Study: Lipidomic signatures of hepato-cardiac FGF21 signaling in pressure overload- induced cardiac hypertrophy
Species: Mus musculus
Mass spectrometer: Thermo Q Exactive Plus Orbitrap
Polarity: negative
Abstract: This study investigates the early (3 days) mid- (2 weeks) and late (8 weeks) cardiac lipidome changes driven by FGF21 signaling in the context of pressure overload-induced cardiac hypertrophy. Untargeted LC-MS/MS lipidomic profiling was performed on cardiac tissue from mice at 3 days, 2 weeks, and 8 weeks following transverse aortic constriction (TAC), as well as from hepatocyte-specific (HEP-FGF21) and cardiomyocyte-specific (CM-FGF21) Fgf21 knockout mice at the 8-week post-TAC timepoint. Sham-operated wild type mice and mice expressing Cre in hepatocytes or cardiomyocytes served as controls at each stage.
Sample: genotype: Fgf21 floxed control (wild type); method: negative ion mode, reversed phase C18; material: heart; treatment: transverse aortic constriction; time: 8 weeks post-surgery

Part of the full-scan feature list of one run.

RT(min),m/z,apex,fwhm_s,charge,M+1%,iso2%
7.37,208.8483,1.5e5,5,-,-,-
7.37,214.8457,1.2e5,26,-,-,-
7.37,701.5848,7.5e4,17,-,-,-
7.37,455.0144,7.3e4,28,-,-,-
7.37,627.0287,7.2e4,7,-,-,-
7.37,591.0473,7.0e4,10,-,-,-
7.37,160.9727,7.0e4,21,-,-,-
7.37,405.0177,7.0e4,11,-,-,-
7.37,561.0370,6.6e4,29,-,-,-
7.37,413.0256,6.4e4,20,-,-,-
7.39,174.8598,3.9e5,18,-,-,-
7.39,177.8588,3.6e5,16,-,-,-
7.39,212.8486,3.3e5,15,-,-,-
7.39,210.8479,2.3e5,14,-,-,-
7.39,211.8492,1.6e5,16,-,-,-
7.39,325.1807,1.6e5,50,-,-,-
7.39,207.8777,1.5e5,19,-,-,-
7.39,161.9124,1.1e5,20,-,-,-
7.39,150.8882,1.0e5,25,-,-,-
7.39,297.1464,7.2e4,20,-,-,-
7.39,735.5176,7.1e4,7,-,-,-
7.39,283.0012,7.0e4,29,-,-,-
7.39,487.0207,6.8e4,24,-,-,-
7.41,209.8490,2.3e5,16,-,-,-
7.41,311.1637,1.4e5,57,-,-,-
7.41,734.5144,8.9e4,8,-,-,-
7.41,816.5569,8.4e4,5,-,-,-
7.41,593.0435,7.6e4,27,-,-,-
7.41,207.0045,6.2e4,32,-,-,-
7.42,920.4604,1.8e5,11,-,-,-
7.42,335.8568,1.3e5,16,-,-,-
7.42,205.8770,9.0e4,22,-,-,-
7.42,203.8774,6.1e4,21,-,-,-
7.42,804.5678,6.1e4,18,-,-,-
7.43,240.8249,3.4e5,22,-,-,-
7.43,242.8233,2.2e5,21,-,-,-
7.43,258.9008,1.7e5,24,-,-,-
7.43,839.6194,1.4e5,32,-,-,-
7.43,304.8660,7.4e4,24,-,-,-
7.43,911.4302,6.4e4,8,-,-,-
7.45,244.8228,4.0e5,21,-,-,-
7.45,245.8243,2.5e5,21,-,-,-
7.45,201.8582,2.4e5,20,-,-,-
7.45,198.8635,1.2e5,21,-,-,-
7.46,336.8563,2.7e5,20,-,-,-
7.46,338.8580,1.3e5,17,-,-,-
7.46,243.9058,1.1e5,13,-,-,-
7.46,166.0862,6.7e4,28,-,-,-
7.47,836.5466,3.2e5,14,1,50,-
7.47,813.5496,2.6e5,15,-,-,-
7.47,248.8257,2.4e5,17,-,-,-
7.47,333.8567,2.1e5,14,-,-,-
7.47,334.8556,1.9e5,17,-,-,-
7.47,835.5698,6.8e4,21,-,-,-
7.48,330.8576,1.6e5,17,-,-,-
7.48,247.8237,6.8e4,17,-,-,-
7.50,332.8560,1.1e5,15,-,-,-
7.50,176.8583,7.3e4,8,-,-,-
7.50,257.0048,6.3e4,26,-,-,-
7.50,152.9957,6.2e4,15,-,-,-
7.50,265.0106,6.1e4,25,-,-,-
7.51,243.8240,4.3e5,19,-,-,-
7.51,199.8502,2.7e5,12,-,-,-
7.51,814.5528,9.5e4,11,-,-,-
7.51,840.6220,9.3e4,15,-,-,-
7.51,161.8883,8.0e4,21,-,-,-
7.51,511.0399,7.8e4,29,-,-,-
7.51,209.8798,6.9e4,22,-,-,-
7.51,202.8564,6.6e4,23,-,-,-
7.51,243.9529,6.3e4,10,-,-,-
7.51,218.1293,6.0e4,24,-,-,-
7.53,826.5623,1.6e5,15,1,59,-
7.53,1207.7702,1.5e5,7,1,83,-
7.53,214.9930,8.3e4,24,-,-,-
7.53,897.4596,7.6e4,6,1,57,-
7.53,245.0040,6.9e4,22,-,-,-
7.54,752.5247,2.0e5,9,-,-,-
7.54,244.8970,1.8e5,8,-,-,-
7.54,221.1290,1.1e5,26,-,-,-
7.54,913.4544,9.4e4,11,-,-,-
7.54,246.9998,9.2e4,18,-,-,-
7.54,216.8532,9.0e4,12,-,-,-
7.54,864.4500,7.6e4,11,-,-,-
7.54,293.1797,6.0e4,25,-,-,-
7.56,172.0967,3.8e5,31,-,-,-
7.56,156.9798,1.0e5,32,-,-,-
7.56,359.8461,6.4e4,10,-,-,-
7.56,870.5511,6.2e4,14,-,-,-
7.57,243.8992,3.5e5,9,-,-,-
7.57,245.8947,1.2e5,9,-,-,-
7.57,174.9550,9.0e4,64,-,-,-
7.57,419.0330,7.3e4,22,-,-,-
7.57,433.0117,6.5e4,10,-,-,-
7.57,230.9878,6.4e4,7,-,-,-
7.57,262.9950,6.0e4,30,-,-,-
7.58,159.8837,3.0e5,25,1,17,-
7.58,843.5935,2.3e5,27,-,-,-
7.58,326.1882,2.3e5,25,-,-,-
7.58,355.0202,1.0e5,19,-,-,-
7.58,497.0248,9.0e4,17,-,-,-
7.58,753.5279,9.0e4,9,-,-,-
7.58,183.9162,7.3e4,10,-,-,-
7.58,875.5658,7.0e4,10,-,-,-
7.58,226.9942,6.8e4,28,-,-,-
7.59,180.9885,7.2e4,22,-,-,-
7.59,267.0064,6.7e4,18,-,-,-
7.59,162.9976,6.1e4,29,-,-,-
7.60,212.9102,9.3e4,15,-,-,-
7.60,273.0169,8.1e4,16,-,-,-
7.60,159.0551,7.2e4,22,-,-,-
7.60,742.6324,7.2e4,27,-,-,-
7.60,228.9053,6.4e4,10,-,-,-
7.60,222.9994,6.0e4,19,-,-,-
7.62,778.5612,4.4e5,7,1,46,9
7.62,342.8556,1.1e5,12,-,-,-
7.62,279.1716,9.2e4,29,-,-,-
7.62,351.0091,9.1e4,30,-,-,-
7.62,241.0101,8.4e4,21,-,-,-
7.62,291.0073,8.3e4,21,-,-,-
7.63,219.1133,1.0e5,27,-,-,-
7.63,193.9258,9.6e4,27,-,-,-
7.63,337.0298,8.7e4,29,-,-,-
7.63,204.9885,7.2e4,28,-,-,-
7.65,233.0039,7.5e4,30,-,-,-
7.65,305.0231,7.5e4,19,-,-,-
7.66,353.0246,6.9e4,31,-,-,-
7.67,154.9728,1.1e5,13,-,-,-
7.67,323.0137,1.0e5,27,-,-,-
7.67,188.9971,8.6e4,32,-,-,-
7.67,483.0086,7.4e4,19,-,-,-
7.67,623.0340,7.3e4,11,-,-,-
7.67,345.0176,6.0e4,7,-,-,-
7.67,591.0277,5.9e4,15,-,-,-
7.69,198.9409,4.3e5,52,-,-,-
7.69,189.8879,4.1e5,26,-,-,-
7.69,206.9416,3.0e5,52,-,-,-
7.69,220.8767,2.8e5,28,-,-,-
7.69,218.8772,1.8e5,25,-,-,-
7.69,864.6122,1.0e5,8,-,-,-
7.69,238.9318,8.9e4,5,-,-,-
7.69,339.0085,8.6e4,27,-,-,-
7.69,259.0009,8.6e4,16,-,-,-
7.69,235.1084,8.5e4,29,-,-,-
7.69,583.0399,8.3e4,19,-,-,-
7.69,465.0181,7.8e4,28,-,-,-
7.69,445.0121,7.6e4,9,-,-,-
7.69,171.0188,6.7e4,31,-,-,-
7.69,365.0246,6.5e4,17,-,-,-
7.69,333.0184,6.4e4,26,-,-,-
7.69,469.0295,6.4e4,25,-,-,-
7.69,395.0153,6.0e4,6,-,-,-
7.69,166.8900,5.9e4,18,-,-,-
7.70,201.9399,4.2e5,53,-,-,-
7.70,180.9723,1.6e5,8,-,-,-
7.70,820.5749,1.5e5,4,-,-,-
7.70,234.9291,1.2e5,41,-,-,-
7.70,178.9765,1.0e5,10,-,-,-
7.70,230.9311,1.0e5,45,-,-,-
7.70,235.9304,8.6e4,7,-,-,-
7.72,158.8848,4.2e5,52,-,-,-
7.72,159.8835,3.9e5,12,-,-,-
7.72,219.8778,3.2e5,12,-,-,-
7.72,216.8788,3.1e5,16,-,-,-
7.72,992.5693,2.9e5,19,-,-,-
7.72,221.8780,2.4e5,10,-,-,-
7.72,163.8864,2.3e5,52,-,-,-
7.72,160.8850,2.0e5,65,-,-,-
7.72,224.8796,1.9e5,55,-,-,-
7.72,913.5809,1.4e5,5,-,-,-
7.73,1029.5251,8.9e4,13,-,-,-
7.73,601.0309,8.2e4,7,-,-,-
7.75,762.5079,1.9e5,7,-,-,-
7.75,176.8864,1.1e5,30,-,-,-
7.75,327.2331,1.0e5,9,-,-,-
7.75,206.9718,9.9e4,43,-,-,-
7.75,163.8883,7.7e4,40,-,-,-
7.75,174.8868,6.1e4,20,-,-,-
7.76,155.8857,3.8e5,24,-,-,-
7.76,993.5734,2.5e5,17,1,60,-
7.76,157.8840,2.4e5,52,-,-,-
7.76,871.4456,1.8e5,9,-,-,-
7.76,172.8885,1.0e5,23,-,-,-
7.76,383.0155,9.5e4,63,-,-,-
7.76,174.0759,7.6e4,11,-,-,-
7.77,819.5531,2.1e5,11,1,56,-
7.77,175.8875,1.5e5,13,-,-,-
7.77,477.0179,9.3e4,18,-,-,-
7.77,479.0338,7.3e4,42,-,-,-
7.77,283.2642,6.6e4,13,-,-,-
7.78,178.8872,1.5e5,55,-,-,-
7.78,437.0231,8.7e4,14,-,-,-
7.78,529.0306,7.2e4,20,-,-,-
7.80,862.5617,1.6e5,10,-,-,-
7.80,902.3960,1.2e5,4,-,-,-
7.81,200.9391,2.6e5,53,-,-,-
7.81,900.3939,2.4e5,4,-,-,-
7.81,870.4461,1.9e5,7,-,-,-
7.81,1028.5242,1.8e5,19,-,-,-
7.81,946.5805,1.6e5,14,-,-,-
7.81,894.3936,1.4e5,4,-,-,-
7.81,243.0772,1.2e5,41,-,-,-
7.82,838.4327,2.2e5,4,1,30,-
7.82,789.5857,2.0e5,14,-,-,-
7.82,898.3955,1.6e5,7,-,-,-
7.82,899.3948,1.5e5,6,-,-,-
7.82,715.5764,1.4e5,4,-,-,-
7.82,802.5615,1.4e5,22,-,-,-
7.82,870.5664,1.3e5,7,-,-,-
7.82,233.9302,1.2e5,26,-,-,-
7.82,197.0022,9.0e4,25,-,-,-
7.82,451.0394,8.7e4,5,-,-,-
7.82,419.0332,8.2e4,7,-,-,-
7.82,533.0424,7.3e4,6,-,-,-
7.83,467.0142,6.5e4,5,-,-,-
7.84,1027.5229,3.2e5,19,-,-,-
7.84,1026.5235,1.9e5,20,-,-,-
7.84,291.0074,1.1e5,31,-,-,-
7.84,289.0116,7.9e4,8,-,-,-
7.86,728.5244,1.2e5,8,-,-,-
7.86,947.5827,8.5e4,7,-,-,-
7.87,186.1125,1.3e5,35,-,-,-
7.87,923.4106,1.2e5,6,-,-,-
7.87,353.0243,7.3e4,27,-,-,-
7.87,367.0204,6.6e4,33,-,-,-
7.87,922.4102,6.2e4,4,-,-,-
7.89,924.4105,1.5e5,8,1,63,-
7.89,152.9956,9.8e4,6,-,-,-
7.89,920.4115,9.5e4,7,-,-,-
7.89,229.0088,7.7e4,74,-,-,-
7.89,589.0318,7.0e4,9,-,-,-
7.89,177.8589,6.7e4,7,-,-,-
7.89,295.0011,6.6e4,33,-,-,-
7.89,180.9907,6.1e4,13,-,-,-
7.90,835.7698,4.0e5,10,1,31,-
7.90,926.4115,1.9e5,6,1,50,-
7.90,864.4507,1.7e5,9,1,67,-
7.90,898.4612,1.2e5,10,-,-,-
7.90,1482.0913,1.0e5,10,-,-,-
7.90,896.4601,9.3e4,10,-,-,-
7.90,156.0653,6.5e4,20,-,-,-
7.90,848.5460,6.0e4,6,-,-,-
7.91,186.9978,9.6e4,70,-,-,-
7.91,559.0409,6.8e4,29,-,-,-
7.91,358.9975,6.1e4,6,-,-,-
7.93,259.0009,1.2e5,25,-,-,-
7.93,159.0551,7.4e4,7,-,-,-
7.93,787.5501,6.6e4,13,-,-,-
7.93,226.9941,6.6e4,33,-,-,-
7.93,639.0655,6.2e4,6,-,-,-
7.93,537.0181,6.2e4,7,-,-,-
7.93,577.0314,6.1e4,21,-,-,-
7.93,209.0034,6.0e4,32,-,-,-
7.93,449.0434,5.9e4,4,-,-,-
7.94,718.5400,2.8e5,9,1,49,-
7.94,833.7591,2.7e5,10,-,-,-
7.94,897.4580,2.4e5,10,-,-,-
7.94,892.5389,1.6e5,10,1,55,-
7.94,255.2329,1.1e5,13,-,-,-
7.94,1483.0945,1.1e5,6,-,-,-
7.94,768.5325,9.4e4,8,-,-,-
7.94,437.0235,7.5e4,28,-,-,-
7.94,212.9971,6.1e4,10,-,-,-
7.96,927.4912,1.4e5,10,1,64,-
7.96,926.4929,9.8e4,10,-,-,-
7.96,850.5973,7.5e4,11,-,-,-
7.96,339.0085,7.0e4,34,-,-,-
7.96,846.5482,6.9e4,11,-,-,-
7.97,836.5815,1.4e5,13,1,80,-
7.97,832.7522,1.0e5,10,-,-,-
7.97,356.9992,7.6e4,16,-,-,-
7.97,433.0118,6.9e4,30,-,-,-
7.97,621.0379,6.0e4,16,-,-,-
7.98,300.9918,7.3e4,30,-,-,-
7.98,230.9876,6.6e4,9,-,-,-
8.00,389.0058,7.1e4,13,-,-,-
8.00,341.8577,6.7e4,20,-,-,-
8.02,814.5980,2.0e5,11,1,58,-
8.02,405.0175,7.2e4,28,-,-,-
8.02,591.0277,6.2e4,20,-,-,-
8.02,182.9864,6.0e4,19,-,-,-
8.03,373.0113,1.0e5,28,-,-,-
8.03,333.0185,8.5e4,10,-,-,-
8.03,844.5963,8.0e4,31,-,-,-
8.03,395.0152,6.8e4,14,-,-,-
8.03,643.0405,6.7e4,33,-,-,-
8.03,335.0140,6.1e4,5,-,-,-
8.03,265.0106,6.0e4,30,-,-,-
8.04,859.5885,2.8e5,15,1,58,23
8.04,219.1133,1.0e5,33,-,-,-
8.04,235.1084,8.6e4,33,-,-,-
8.04,742.6327,7.0e4,9,1,57,-
8.04,221.1177,6.4e4,12,-,-,-
8.05,792.5467,4.3e5,9,-,-,-
8.05,187.8877,3.9e5,4,-,-,-
8.05,762.6010,1.7e5,16,1,53,-
8.05,342.8555,9.0e4,11,-,-,-
8.05,253.1193,7.2e4,28,-,-,-
8.05,234.9995,6.5e4,34,-,-,-
8.05,340.8598,6.4e4,21,-,-,-
8.07,241.0101,1.1e5,27,-,-,-
8.07,337.0298,7.6e4,25,-,-,-
8.07,581.0433,6.8e4,10,-,-,-
8.07,169.0070,6.2e4,33,-,-,-
8.08,164.8943,3.5e5,7,-,-,-
8.09,164.8879,1.1e5,30,-,-,-
8.10,843.5937,1.2e5,33,-,-,-
8.10,793.5498,9.6e4,10,-,-,-
8.10,341.0042,8.9e4,28,-,-,-
8.10,661.0315,7.7e4,19,-,-,-
8.10,873.5680,7.5e4,18,-,-,-
8.10,257.0050,7.3e4,29,-,-,-
8.10,415.0214,7.1e4,17,-,-,-
8.10,923.4745,6.8e4,8,-,-,-
8.10,567.0281,6.6e4,20,-,-,-
8.10,453.0182,6.6e4,7,-,-,-
8.10,166.0861,6.3e4,30,-,-,-
8.10,840.6228,6.2e4,25,-,-,-
8.10,515.0150,6.0e4,28,-,-,-
8.11,221.1289,9.0e4,33,-,-,-
8.11,192.9884,8.9e4,30,-,-,-
8.11,519.0270,6.2e4,31,-,-,-
8.11,303.0073,6.0e4,3,-,-,-
8.13,154.9729,1.1e5,22,-,-,-
8.13,212.9972,8.2e4,8,-,-,-
8.13,541.0310,8.1e4,7,-,-,-
8.13,283.0012,8.1e4,34,-,-,-
8.14,355.0203,1.0e5,33,-,-,-
8.14,561.0371,7.8e4,19,-,-,-
8.14,298.1565,7.8e4,23,-,-,-
8.14,238.9319,7.5e4,30,-,-,-
8.14,593.0436,7.3e4,30,-,-,-
8.14,308.9980,6.4e4,32,-,-,-
8.14,599.0351,6.2e4,8,-,-,-
8.14,379.0206,6.1e4,17,-,-,-
8.15,164.8943,3.6e5,15,-,-,-
8.15,952.5075,2.0e5,15,-,-,-
8.15,919.5579,1.7e5,13,-,-,-
8.15,246.9998,9.5e4,36,-,-,-
8.15,230.9879,6.5e4,11,-,-,-
8.16,866.5926,1.0e5,7,1,44,-
8.16,497.0245,9.0e4,19,-,-,-
8.16,547.0215,8.9e4,11,-,-,-
8.16,403.0216,7.3e4,33,-,-,-
8.16,846.4447,6.5e4,8,-,-,-
8.16,741.5935,6.4e4,8,-,-,-
8.17,850.5614,2.9e5,16,-,-,-
8.17,954.5076,1.7e5,15,1,44,-
8.17,798.4401,1.2e5,8,1,72,-
8.17,235.9304,8.7e4,9,-,-,-
8.17,814.4333,8.4e4,7,-,-,-
8.17,319.0024,6.5e4,23,-,-,-
8.17,435.0274,6.1e4,33,-,-,-
8.19,1458.0916,1.7e5,8,1,66,37
8.19,847.4423,1.0e5,8,-,-,-
8.19,447.0277,6.8e4,68,-,-,-
8.20,918.5546,2.9e5,14,-,-,-
8.20,842.5928,1.3e5,13,-,-,-
8.20,369.0362,7.0e4,30,-,-,-
8.22,203.9401,2.7e5,54,-,-,-
8.22,236.9298,1.5e5,52,-,-,-
8.22,851.5643,1.5e5,11,-,-,-
8.23,821.5665,3.1e5,15,1,47,15
8.23,953.5065,3.1e5,14,-,-,-
8.23,863.5660,1.2e5,17,1,49,-
8.23,281.2487,1.1e5,11,-,-,-
8.23,200.9972,9.6e4,22,-,-,-
8.23,826.5612,8.7e4,11,1,43,-
8.23,305.0230,8.4e4,33,-,-,-
8.23,1087.7395,6.8e4,7,-,-,-
8.23,509.0244,6.6e4,29,-,-,-
8.23,335.0139,6.0e4,8,-,-,-
8.24,838.5607,2.4e5,22,-,-,-
8.24,872.5646,1.6e5,15,-,-,-
8.24,827.6291,1.5e5,10,1,57,-
8.24,311.1636,1.1e5,28,-,-,-
8.24,839.6196,9.1e4,11,-,-,-
8.24,469.0297,8.6e4,20,-,-,-
8.24,262.9950,7.2e4,23,-,-,-
8.24,230.9879,6.1e4,5,-,-,-
8.24,920.5598,6.0e4,14,-,-,-
8.26,323.0137,1.0e5,16,-,-,-
8.26,862.5607,1.0e5,14,-,-,-
8.26,273.0168,8.2e4,31,-,-,-
8.27,909.4590,8.8e4,7,-,-,-
8.27,245.0041,7.4e4,19,-,-,-
8.27,365.0247,7.4e4,33,-,-,-
8.27,162.9976,6.9e4,27,-,-,-
8.27,220.9837,6.0e4,29,-,-,-
8.28,351.0089,8.7e4,37,-,-,-
8.28,696.4886,7.9e4,8,-,-,-
8.28,279.1716,7.8e4,32,-,-,-
8.29,599.5011,2.9e5,8,1,38,-
8.29,160.9726,9.9e4,10,-,-,-
8.29,474.2863,8.0e4,33,-,-,-
8.29,575.0526,7.5e4,14,-,-,-
8.29,289.0117,6.2e4,16,-,-,-
8.30,679.0586,6.3e4,13,-,-,-
8.30,210.8474,6.2e4,6,-,-,-
8.32,178.8574,1.4e5,5,-,-,-
8.32,176.8580,6.8e4,6,-,-,-
